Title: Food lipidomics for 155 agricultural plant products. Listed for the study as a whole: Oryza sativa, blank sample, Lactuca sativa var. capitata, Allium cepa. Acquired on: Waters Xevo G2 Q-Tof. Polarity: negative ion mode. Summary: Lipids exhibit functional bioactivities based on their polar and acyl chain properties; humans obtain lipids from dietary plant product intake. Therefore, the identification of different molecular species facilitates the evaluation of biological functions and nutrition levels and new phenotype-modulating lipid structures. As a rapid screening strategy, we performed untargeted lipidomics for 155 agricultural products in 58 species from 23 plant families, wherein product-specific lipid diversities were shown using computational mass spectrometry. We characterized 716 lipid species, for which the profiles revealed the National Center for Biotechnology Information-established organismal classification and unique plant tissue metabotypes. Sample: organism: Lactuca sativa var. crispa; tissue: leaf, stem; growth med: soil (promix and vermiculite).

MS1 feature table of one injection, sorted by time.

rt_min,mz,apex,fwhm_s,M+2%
1.65,324.710,2.0e2,3,-
1.66,666.063,5.7e2,2,-
1.66,199.804,2.4e2,2,-
1.66,322.713,3.1e2,3,-
1.66,693.459,2.7e2,5,-
1.66,160.843,3.5e2,2,-
1.67,263.887,1.6e2,5,-
1.67,160.837,3.1e2,3,-
1.67,137.015,1.6e2,2,-
1.68,671.468,2.7e2,1,-
1.69,100.931,3.6e2,1,-
1.69,696.476,2.8e2,2,-
1.69,695.459,2.8e2,6,-
1.69,669.451,2.6e2,3,-
1.69,322.718,3.0e2,3,-
1.70,142.886,2.2e2,1,-
1.70,137.006,2.1e2,3,-
1.71,318.722,2.2e2,2,-
1.71,252.998,1.9e2,3,-
1.71,263.896,4.2e2,2,-
1.71,565.330,1.7e2,5,-
1.73,158.973,4.0e2,3,-
1.74,381.230,4.4e2,3,-
1.74,210.948,3.9e2,3,-
1.74,160.837,1.7e2,2,-
1.75,169.832,3.1e2,1,-
1.76,255.823,3.8e2,2,-
1.76,160.846,1.8e2,4,-
1.76,425.263,1.7e2,2,-
1.76,137.010,1.9e2,3,-
1.77,158.976,4.6e2,2,-
1.77,195.809,3.5e2,4,-
1.77,693.446,3.5e2,3,-
1.78,199.169,7.1e2,4,-
1.78,257.818,4.5e2,8,-
1.80,322.714,2.7e2,8,-
1.81,255.819,2.6e2,3,-
1.84,158.973,4.6e2,1,-
1.84,699.383,4.2e2,3,-
1.84,320.719,2.4e2,2,-
1.85,187.861,1.8e2,1,-
1.85,206.974,1.7e2,6,-
1.85,671.460,5.0e2,3,-
1.86,160.840,2.3e2,6,-
1.86,109.041,6.4e2,2,-
1.86,199.806,2.7e2,2,-
1.86,110.048,1.6e2,2,-
1.87,144.882,2.1e2,2,-
1.88,578.325,3.7e2,1,-
1.88,142.884,2.1e2,4,-
1.88,100.934,5.5e2,5,-
1.88,551.308,2.5e2,3,-
1.88,693.445,2.0e2,2,-
1.88,541.333,1.7e2,1,-
1.89,100.931,4.8e2,4,-
1.89,195.813,3.1e2,3,-
1.90,121.037,1.7e2,2,-
1.90,695.464,2.7e2,2,-
1.90,540.329,6.4e2,6,-
1.91,221.841,4.5e2,6,-
1.91,476.119,2.9e2,2,-
1.92,541.330,3.0e2,2,-
1.92,672.475,2.0e2,2,-
1.92,697.477,2.0e2,1,-
1.93,101.934,2.4e2,2,-
1.93,322.718,2.0e2,2,-
1.93,210.954,3.4e2,3,-
1.93,223.842,2.8e2,2,-
1.93,160.842,3.1e2,1,-
1.94,261.896,2.0e2,4,-
1.94,162.840,2.6e2,2,-
1.95,693.455,4.5e2,1,-
1.96,210.946,3.1e2,3,-
1.96,144.880,2.4e2,3,-
1.96,485.273,1.8e2,4,-
1.97,106.046,1.9e2,2,-
1.98,160.841,3.4e2,3,-
1.98,109.042,6.6e2,2,-
1.98,669.443,1.8e2,2,-
1.99,219.844,5.0e2,1,-
1.99,158.976,4.0e2,2,-
1.99,322.721,3.0e2,3,-
2.00,257.820,2.1e2,1,-
2.00,320.714,1.7e2,2,-
2.00,174.954,1.6e2,3,-
2.00,671.466,5.3e2,1,-
2.00,746.458,1.8e2,3,-
2.03,195.813,5.1e2,2,-
2.04,219.842,6.5e2,3,-
2.04,261.894,3.8e2,3,-
2.04,663.429,2.7e2,3,-
2.05,658.406,5.0e2,4,-
2.05,695.462,4.1e2,4,-
2.05,197.810,3.9e2,4,-
2.05,162.840,2.8e2,3,-
2.05,127.050,2.2e2,3,-
2.05,714.420,2.1e2,3,-
2.05,658.420,4.4e2,4,-
2.05,195.802,1.7e2,2,-
2.06,197.807,5.8e2,4,-
2.07,195.812,3.7e2,1,-
2.07,693.461,3.4e2,2,-
2.07,174.954,1.8e2,2,-
2.07,671.458,4.1e2,3,-
2.07,905.465,2.7e2,2,-
2.07,869.485,2.3e2,2,-
2.07,134.036,1.8e2,1,-
2.08,713.411,5.4e2,2,-
2.08,671.473,5.1e2,2,-
2.08,223.029,4.2e2,3,-
2.09,221.842,5.1e2,3,-
2.09,210.951,2.4e2,5,-
2.09,669.446,2.0e2,2,-
2.09,187.859,1.6e2,2,-
2.09,137.008,2.5e2,1,-
2.10,239.057,5.9e2,2,-
2.10,165.036,3.8e2,1,-
2.10,655.210,2.6e2,1,-
2.10,299.869,2.4e2,1,-
2.11,239.061,4.8e2,2,-
2.11,697.470,1.6e2,2,-
2.11,162.835,3.3e2,2,-
2.12,223.842,2.0e2,2,-
2.12,219.847,6.6e2,2,-
2.12,197.804,4.2e2,2,-
2.12,671.462,3.5e2,2,-
2.12,257.819,2.0e2,3,-
2.12,674.408,4.6e2,2,-
2.13,669.429,1.8e2,2,-
2.13,695.461,6.4e2,3,-
2.13,768.442,5.7e2,2,-
2.14,656.407,4.3e2,2,-
2.14,695.474,2.9e2,4,-
2.14,160.839,2.4e2,3,-
2.14,197.810,5.3e2,3,-
2.15,221.840,4.0e2,3,-
2.15,869.466,2.5e2,4,-
2.15,656.127,2.3e2,3,-
2.15,123.057,2.2e2,2,-
2.15,160.842,2.1e2,4,-
2.16,261.892,3.2e2,3,-
2.16,657.397,2.1e2,3,-
2.17,662.337,4.8e2,3,-
2.17,656.385,4.8e2,3,-
2.17,182.837,2.1e2,5,-
2.17,137.004,1.9e2,3,-
2.18,627.361,4.1e2,5,-
2.19,671.474,4.0e2,4,-
2.19,136.051,1.8e2,3,-
2.19,195.811,5.2e2,5,-
2.19,144.880,1.9e2,3,-
2.20,600.343,5.4e2,4,-
2.20,137.010,2.3e2,4,-
2.21,627.374,4.2e2,2,-
2.21,162.839,2.8e2,3,-
2.21,158.975,3.7e2,7,-
2.22,748.471,4.9e2,2,-
2.22,601.355,2.4e2,3,-
2.22,329.047,1.8e2,3,-
2.22,219.848,5.8e2,4,-
2.23,662.334,3.0e2,2,-
2.23,693.445,5.9e2,5,-
2.23,199.807,2.8e2,4,-
2.23,631.401,2.7e2,4,-
2.23,322.715,2.0e2,2,-
2.23,106.038,1.8e2,1,-
2.24,671.465,6.3e2,2,-
2.24,696.470,3.4e2,3,-
2.24,751.435,1.6e2,2,-
2.25,148.051,2.9e2,2,-
2.26,142.883,1.7e2,7,-
2.26,271.226,5.7e2,2,-
2.26,669.445,2.5e2,2,-
2.26,252.995,1.9e2,2,-
2.27,197.808,5.2e2,4,-
2.27,169.876,2.2e2,1,-
2.27,320.718,1.6e2,3,-
2.28,100.931,5.1e2,3,-
2.28,162.838,2.8e2,3,-
2.28,136.051,2.7e2,2,-
2.28,271.230,5.0e2,2,-
2.28,255.824,4.4e2,4,-
2.28,480.130,3.1e2,3,-
2.28,741.436,2.9e2,5,-
2.28,662.421,2.1e2,3,-
2.29,299.223,7.2e2,3,-
2.29,691.436,1.6e2,4,-
2.29,197.805,3.5e2,2,-
2.29,255.818,3.3e2,2,-
2.29,322.714,2.6e2,4,-
2.29,514.106,2.4e2,2,-
2.29,765.462,1.6e2,3,-
2.30,219.845,6.8e2,4,-
2.30,671.460,6.7e2,3,-
2.30,812.512,4.9e2,4,-
2.30,160.840,2.8e2,2,-
2.31,144.887,1.7e2,1,-
2.31,1013.560,2.3e2,2,-
2.31,194.084,3.8e2,1,-
2.31,764.490,2.7e2,1,-
